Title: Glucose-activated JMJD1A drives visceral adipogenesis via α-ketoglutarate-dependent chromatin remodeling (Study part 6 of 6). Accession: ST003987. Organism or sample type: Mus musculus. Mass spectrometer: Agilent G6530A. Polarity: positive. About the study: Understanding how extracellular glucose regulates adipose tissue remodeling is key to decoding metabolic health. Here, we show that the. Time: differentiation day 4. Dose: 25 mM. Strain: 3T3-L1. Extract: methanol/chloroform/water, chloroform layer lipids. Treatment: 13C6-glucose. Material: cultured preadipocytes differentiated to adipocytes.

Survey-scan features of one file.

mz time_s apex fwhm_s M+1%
316.320 399 1.5e3 8 -
480.309 400 4.6e3 3 -
482.358 404 2.4e3 5 28
510.355 406 6.9e3 5 21
329.268 408 4.1e3 5 24
332.278 408 2.4e3 5 33
372.288 408 1.5e3 5 23
346.293 408 1.4e3 4 23
237.220 408 1.3e3 5 23
438.297 410 2.3e4 4 17
514.352 412 1.4e3 5 25
506.358 413 1.3e3 5 27
151.097 415 1.3e3 352 -
464.313 419 8.7e3 5 21
171.149 420 2.3e3 112 -
242.282 421 5.7e3 9 -
524.374 427 2.6e5 4 18
256.263 430 4.7e3 5 21
218.101 430 2.2e3 4 12
174.041 430 1.8e3 4 -
482.324 432 1.3e4 4 19
550.382 433 1.4e3 6 25
372.291 436 2.2e3 8 31
329.267 436 4.3e3 5 23
369.350 438 1.3e3 5 -
331.283 441 7.8e3 5 22
313.272 441 3.3e3 5 24
316.281 441 1.5e3 5 20
334.293 442 2.9e3 5 21
282.279 442 2.3e3 5 -
374.308 442 2.1e3 5 22
424.262 442 1.7e3 7 30
391.283 447 1.7e3 154 -
466.329 450 4.9e3 5 25
357.299 450 1.7e3 9 25
395.349 452 2.1e3 258 -
391.339 452 6.2e3 5 26
408.366 453 2.4e3 4 -
394.347 454 6.8e3 259 -
226.181 458 1.4e3 4 -
